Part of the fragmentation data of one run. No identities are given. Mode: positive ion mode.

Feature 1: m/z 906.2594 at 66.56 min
147.066	8
149.045	44
167.055	7
207.033	8
221.085	65
225.043	39
239.095	25
266.999	9
281.051	45
285.010	29
299.062	42
341.018	69
344.977	8
355.070	100
359.029	68
400.985	18
415.037	20
429.089	31

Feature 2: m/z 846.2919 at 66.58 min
146.982	28
149.045	31
167.055	6
184.074	100
187.816	5
207.033	11
221.084	71
225.043	47
239.096	26
245.787	5
281.052	23
295.104	17
299.062	19
355.069	8
641.587	20
645.444	5
663.570	41
787.561	53

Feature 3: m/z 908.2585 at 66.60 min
149.045	72
221.085	92
225.043	57
239.095	36
281.051	57
285.010	34
299.062	53
341.018	67
342.018	34
343.016	39
355.070	100
356.070	46
357.068	50
359.029	73
360.029	30
361.026	36
429.088	27
431.087	24

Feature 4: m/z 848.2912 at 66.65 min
149.045	25
184.073	100
207.032	6
221.084	65
222.085	15
223.081	13
225.043	34
226.044	9
227.041	8
239.095	25
240.095	7
281.051	15
282.051	6
295.103	21
296.104	8
297.101	7
299.062	14
371.119	7

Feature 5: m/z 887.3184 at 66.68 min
184.079	11
441.339	15
459.527	9
502.681	11
504.493	11
532.707	10
602.195	12
603.023	18
604.363	10
703.206	18
767.958	9
826.779	41
827.701	73
828.730	53
829.834	11
843.827	10
868.834	60
869.883	100

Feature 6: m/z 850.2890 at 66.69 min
149.045	55
151.041	15
184.073	100
221.084	82
222.085	33
223.081	38
225.043	54
226.043	24
227.039	34
239.095	26
240.096	16
241.092	20
281.051	21
283.048	22
295.103	14
299.062	19
301.059	17
666.616	18

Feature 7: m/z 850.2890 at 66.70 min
207.038	17
208.957	21
221.016	81
222.033	44
222.996	61
283.029	23
295.063	67
296.101	45
297.060	80
298.076	18
369.128	55
370.125	45
371.121	100
372.126	45
373.111	27
790.720	53
791.736	32
833.232	41

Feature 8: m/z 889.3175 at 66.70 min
501.478	7
554.598	13
576.710	8
633.009	15
633.700	6
705.696	17
728.529	9
767.230	11
802.467	8
804.667	15
829.026	13
829.727	100
830.653	64
835.909	9
840.878	8
845.827	12
871.076	25
872.146	19

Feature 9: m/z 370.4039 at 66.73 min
148.999	4
281.036	11
282.046	30
299.017	5
300.073	9
352.428	100

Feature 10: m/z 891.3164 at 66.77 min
184.073	100
185.077	6

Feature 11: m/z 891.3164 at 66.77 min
184.057	33
522.686	41
564.723	11
707.573	12
746.798	9
760.627	100
774.775	30
803.817	19
804.693	12
809.830	31
829.876	10
830.776	27
831.593	97
832.713	71
848.708	10
856.551	15
872.711	22
873.836	51

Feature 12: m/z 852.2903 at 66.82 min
183.993	54
221.151	10
223.049	14
292.364	10
296.085	10
297.074	17
371.231	14
372.189	14
373.232	13
671.718	21
689.846	10
711.814	70
770.713	13
792.719	100
793.781	39
808.813	9
833.922	12
835.452	15

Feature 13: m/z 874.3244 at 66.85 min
184.029	34
492.426	17
493.538	11
688.793	6
689.804	92
690.757	11
691.879	6
733.831	10
756.605	5
813.709	15
814.716	100
815.793	50
816.808	8
831.727	18
839.765	5
855.969	23
856.942	23
857.788	7

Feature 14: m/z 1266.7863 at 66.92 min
537.617	20
576.669	14
657.650	17
917.024	21
933.804	23
998.909	35
1071.780	17
1095.251	22
1099.896	31
1159.991	25
1161.375	25
1164.387	24
1171.985	16
1192.456	18
1207.271	16
1209.371	15
1248.885	100
1249.585	43

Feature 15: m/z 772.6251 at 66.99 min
183.985	100
221.009	4
295.133	4
369.115	6
504.396	8
631.599	8
712.635	23
713.617	22
753.903	4
754.798	9
755.523	5

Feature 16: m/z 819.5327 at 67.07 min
184.080	9
321.995	16
445.536	61
463.504	100
634.693	19
677.680	4
678.844	8
759.780	7
760.752	34
801.183	6
801.905	18
802.679	15

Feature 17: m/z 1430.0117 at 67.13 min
367.270	30
578.562	56
580.529	32
615.342	37
849.671	25
850.585	56
852.567	37
853.673	86
854.410	100
879.216	29
1081.650	38
1145.967	26
1262.567	27
1301.725	25
1311.210	34
1370.229	39
1387.303	38
1412.677	44

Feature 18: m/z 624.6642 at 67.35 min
300.359	55
356.431	100
369.205	9
566.736	7
589.727	18
605.782	10
606.824	66
607.747	48

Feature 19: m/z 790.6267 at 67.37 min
184.026	100
185.002	12
605.657	39
649.769	6
666.758	12
772.841	5

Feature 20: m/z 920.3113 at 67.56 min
147.066	9
149.045	51
167.055	8
184.073	7
207.033	14
209.012	5
221.085	100
225.043	74
239.095	39
281.051	39
295.103	23
299.062	35
355.070	13
369.122	8

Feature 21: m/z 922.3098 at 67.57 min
147.066	10
149.045	62
167.056	10
207.032	13
221.085	100
222.085	22
223.081	18
225.043	72
226.043	17
227.039	13
239.095	39
240.096	10
281.051	34
282.052	12
283.048	10
295.103	18
299.062	30
300.062	11

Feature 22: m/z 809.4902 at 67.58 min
339.987	17
417.450	52
435.449	100
749.589	11
750.637	38
791.790	5
792.486	12

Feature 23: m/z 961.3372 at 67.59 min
778.832	9
875.742	16
876.718	13
900.766	10
901.667	21
902.778	9
925.261	5
925.925	23
926.849	17
942.935	20
943.849	100
944.822	67
945.828	4

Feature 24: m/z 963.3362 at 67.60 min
639.625	7
650.534	6
761.861	7
775.573	7
838.693	6
858.055	7
878.014	10
879.798	7
902.852	16
903.770	22
904.790	8
916.800	6
920.195	7
927.985	31
928.944	11
944.984	34
945.940	100
946.866	24

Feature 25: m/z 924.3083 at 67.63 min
149.045	70
151.041	18
221.084	100
222.085	43
223.081	51
225.043	76
226.043	31
227.039	36
239.095	40
240.096	14
241.092	17
281.051	29
282.052	17
283.048	21
297.100	14
299.062	26
300.062	15
301.059	20

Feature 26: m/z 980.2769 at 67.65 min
149.045	100
221.084	96
222.085	30
225.043	65
239.095	45
281.051	92
282.052	35
285.009	32
299.062	85
300.061	28
341.018	81
342.018	38
355.070	82
356.071	44
359.029	87
360.030	29
415.037	40
416.039	28

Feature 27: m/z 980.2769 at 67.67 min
147.066	13
149.045	90
167.056	12
207.032	11
221.084	96
225.043	65
239.095	37
266.999	12
281.051	100
285.010	40
299.062	91
341.018	96
344.977	18
355.070	100
359.029	90
400.986	21
415.037	48
429.087	30

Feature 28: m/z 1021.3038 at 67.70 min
331.052	12
390.233	15
485.336	9
496.756	47
498.734	59
524.678	26
525.743	56
526.783	20
628.491	9
838.903	14
839.892	20
850.803	16
962.864	100
963.860	44
980.328	12
1003.441	14
1004.206	34
1005.140	34

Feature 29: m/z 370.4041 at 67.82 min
135.115	33
147.086	31
162.185	49
175.204	44
190.246	42
217.226	32
234.258	62
243.305	57
244.272	100
260.322	50
281.194	37
282.169	43
287.352	31
288.355	82
310.340	30
311.214	31
312.323	30
354.992	30

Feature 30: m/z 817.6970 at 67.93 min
125.000	10
184.073	100
185.077	18
186.078	5

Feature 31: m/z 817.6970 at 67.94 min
183.987	100
184.997	21
185.999	6
799.790	21

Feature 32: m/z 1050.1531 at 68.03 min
524.577	47
525.580	100
526.583	53

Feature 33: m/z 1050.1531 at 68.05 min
524.675	49
525.636	100
526.603	46

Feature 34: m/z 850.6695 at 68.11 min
184.015	71
667.771	9
790.720	9
791.738	100
807.807	5
832.996	6

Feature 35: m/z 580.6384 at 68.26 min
300.371	19
324.391	7
328.399	8
342.422	10
562.694	43
563.673	100

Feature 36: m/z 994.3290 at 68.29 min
147.066	10
149.045	53
167.055	10
184.073	8
207.032	17
221.084	100
222.085	24
225.043	79
226.043	17
239.095	42
240.096	9
281.051	36
282.052	14
295.103	17
296.104	7
299.062	33
300.062	11
355.070	12

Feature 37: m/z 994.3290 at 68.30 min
147.066	8
149.045	50
167.055	8
184.073	13
207.033	15
209.012	5
221.084	100
225.043	79
239.095	33
281.051	39
285.010	4
295.103	21
299.062	35
355.070	13
369.121	5

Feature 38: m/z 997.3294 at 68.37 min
147.066	10
149.045	61
207.032	14
221.084	100
222.085	37
223.081	23
225.043	79
226.043	27
227.039	19
239.095	37
240.096	15
281.051	32
282.052	18
283.049	12
295.103	14
299.062	27
300.062	17
301.059	12

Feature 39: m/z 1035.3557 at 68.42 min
428.336	10
510.471	37
511.572	75
515.590	13
524.647	100
525.663	91
627.705	17
768.830	10
809.640	15
823.794	9
877.898	12
892.867	8
912.782	20
975.437	20
976.430	30
999.905	11
1017.232	62
1018.072	36

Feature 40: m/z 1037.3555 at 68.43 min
493.494	38
525.764	39
587.528	23
604.593	37
605.653	22
640.556	41
782.055	34
880.026	51
914.734	45
922.323	28
949.984	54
976.259	19
977.530	52
978.910	35
980.083	39
1019.215	98
1020.092	100
1028.553	48

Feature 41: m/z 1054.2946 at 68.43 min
149.045	84
221.084	99
222.085	20
225.043	66
239.095	38
281.051	87
282.052	27
285.010	41
299.062	83
300.062	31
341.018	58
342.019	24
355.070	100
356.071	53
359.029	53
360.029	23
415.037	32
416.038	22

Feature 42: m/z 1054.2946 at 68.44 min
147.066	10
149.045	59
167.055	11
207.032	9
221.084	85
225.043	51
239.095	34
266.999	13
281.051	75
285.010	34
299.062	65
341.018	53
344.976	17
355.070	100
359.029	53
400.985	16
415.037	34
429.088	13

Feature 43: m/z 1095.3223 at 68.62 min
490.454	38
491.387	38
492.479	16
561.342	10
603.729	21
631.741	13
963.366	11
966.072	17
969.294	10
1010.040	11
1011.154	13
1036.133	25
1051.098	13
1059.278	22
1061.044	11
1063.052	10
1077.232	100
1078.261	80

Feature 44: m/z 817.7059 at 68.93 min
184.039	100
185.015	26
185.991	8
799.844	25

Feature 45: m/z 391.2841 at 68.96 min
71.025	12
113.074	30
148.957	100
166.963	21
261.136	14
279.119	92

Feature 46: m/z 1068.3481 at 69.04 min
147.066	10
149.045	57
167.055	10
207.032	18
209.012	7
221.084	100
222.085	23
225.043	91
226.044	16
239.095	39
240.096	8
281.051	37
282.052	14
285.009	5
295.103	15
299.062	32
300.062	11
355.071	13

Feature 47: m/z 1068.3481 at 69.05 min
147.066	9
149.045	53
167.056	9
207.032	17
209.012	6
221.084	100
225.043	82
239.095	39
281.051	44
285.010	5
295.103	16
299.062	39
355.070	13
369.122	4

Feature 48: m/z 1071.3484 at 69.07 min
147.066	10
149.045	65
167.055	11
207.033	17
221.084	100
222.085	34
223.081	23
225.043	82
226.043	29
227.039	18
239.095	41
240.096	14
281.051	33
282.051	15
283.049	13
299.062	30
300.062	16
301.059	13

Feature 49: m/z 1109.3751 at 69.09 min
504.583	19
505.409	23
837.662	41
838.295	14
838.915	17
991.141	12
1022.051	14
1025.282	12
1036.308	26
1037.226	20
1048.346	14
1050.306	21
1051.261	31
1052.364	20
1074.270	18
1075.736	26
1092.160	100
1093.289	78

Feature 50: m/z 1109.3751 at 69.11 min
406.348	16
504.402	34
505.482	14
507.257	15
532.408	15
533.621	13
643.468	13
755.772	13
837.849	47
936.034	12
987.363	12
1024.858	13
1048.196	12
1049.181	30
1050.076	44
1064.221	16
1091.119	100
1092.173	64

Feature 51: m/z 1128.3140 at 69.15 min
149.045	81
221.085	100
222.085	20
225.043	70
239.095	45
281.051	79
282.052	21
285.010	52
299.062	70
300.062	21
341.018	69
342.018	26
355.070	88
356.071	37
359.029	75
360.029	31
400.986	18
415.037	26

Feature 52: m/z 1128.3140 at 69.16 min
147.066	12
149.045	69
167.055	11
207.033	15
221.084	100
225.043	62
239.095	36
266.999	17
281.051	77
285.010	47
299.062	67
341.018	69
344.977	15
355.070	100
359.028	69
400.984	25
415.037	32
429.088	21

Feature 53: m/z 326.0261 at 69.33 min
222.994	5
223.978	12
224.979	100
266.006	33
266.989	98

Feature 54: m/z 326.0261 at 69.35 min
132.138	5
225.279	5
265.139	7
266.038	100
267.055	48
269.286	5
282.295	6
290.133	6
307.119	22
308.310	36
309.367	23
317.979	4

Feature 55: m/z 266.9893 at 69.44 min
123.080	18
151.200	8
165.030	11
168.925	35
173.002	9
187.123	9
191.226	16
193.187	7
203.257	13
206.180	12
207.154	12
211.245	17
221.202	15
223.110	7
225.123	32
239.133	7
249.248	100
250.307	8

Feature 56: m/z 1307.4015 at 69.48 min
355.116	23
371.429	27
429.196	32
459.047	44
583.615	22
607.229	21
654.815	25
683.538	100
1020.008	21
1190.853	23
1201.299	29
1221.319	32
1248.103	32
1272.266	28
1276.817	25
1290.287	78
1291.334	25
1299.178	23

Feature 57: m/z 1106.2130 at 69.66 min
296.332	6
297.335	4
552.609	59
553.612	100
554.615	46
555.617	5

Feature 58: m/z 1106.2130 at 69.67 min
553.039	100
553.700	97
554.413	36

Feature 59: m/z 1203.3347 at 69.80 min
280.997	56
282.063	24
299.119	18
341.057	54
342.028	28
355.059	90
356.083	46
359.039	10
415.098	19
429.165	100
430.154	52
503.094	83
504.132	41
650.891	46
651.862	73
1170.317	11
1185.598	24
1186.466	27

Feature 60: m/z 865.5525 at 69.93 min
340.081	15
473.551	64
491.541	100
552.760	7
681.739	8
682.781	4
804.785	4
805.735	60
806.727	51
807.664	15
847.665	12
848.664	9

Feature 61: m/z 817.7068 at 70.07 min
183.994	100
184.999	23
186.001	7
799.816	25

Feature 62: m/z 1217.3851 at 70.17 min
265.103	24
280.956	59
282.066	17
295.124	67
369.195	100
370.176	66
400.099	21
553.698	22
664.913	44
665.888	78
754.557	23
799.797	19
934.044	24
1154.314	22
1174.225	19
1181.222	23
1199.402	62
1200.113	97

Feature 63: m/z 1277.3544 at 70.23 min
281.033	40
282.068	13
326.090	11
327.052	15
341.051	41
342.084	14
355.107	100
356.103	35
357.104	36
359.041	14
429.120	83
430.159	42
431.183	32
503.149	50
504.132	15
505.207	20
1260.344	14
1261.396	17

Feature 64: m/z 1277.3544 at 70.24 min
281.036	29
282.063	21
298.961	12
325.035	13
326.029	8
327.049	7
341.062	35
342.113	12
355.078	100
356.059	46
358.987	14
415.130	15
429.101	85
430.117	44
503.141	42
504.206	23
1259.374	9
1260.388	19

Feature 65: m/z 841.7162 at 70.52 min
183.979	100
781.738	6
782.706	14
823.806	39

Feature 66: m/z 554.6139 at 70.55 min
296.506	26
297.506	32
535.810	100

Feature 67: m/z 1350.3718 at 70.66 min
281.045	21
325.050	14
341.109	33
355.070	71
359.074	7
415.191	7
429.108	100
502.695	5
503.308	29
1332.459	6

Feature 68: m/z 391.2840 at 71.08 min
113.059	28
148.967	100
166.940	22
261.059	17
279.122	99

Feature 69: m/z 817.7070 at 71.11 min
184.019	100
184.999	22
186.001	6
799.825	26

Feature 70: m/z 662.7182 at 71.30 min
340.381	6
356.439	12
551.441	16
607.441	100
644.691	13
645.766	18

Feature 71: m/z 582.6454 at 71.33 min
296.539	6
297.548	6
324.583	7
325.589	9
353.612	6
563.908	100

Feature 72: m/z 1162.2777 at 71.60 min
580.640	46
581.643	100
582.646	61
583.648	7

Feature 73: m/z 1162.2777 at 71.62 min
580.797	53
581.735	100
582.670	50

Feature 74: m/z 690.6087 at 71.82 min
312.345	56
340.392	100
341.062	6
602.534	5
630.937	9
632.389	5
662.999	4
672.726	35
673.734	31
674.675	6
682.397	4

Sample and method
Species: Homo sapiens
MS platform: LTQ Orbitrap Velos
Sample: method: lipidomics LC-MS/MS, positive mode, HSS T3, LTQ Orbitrap Velos; material: primary lung fibroblasts; time: 24 h; treatment: mock infection (no virus)
Title: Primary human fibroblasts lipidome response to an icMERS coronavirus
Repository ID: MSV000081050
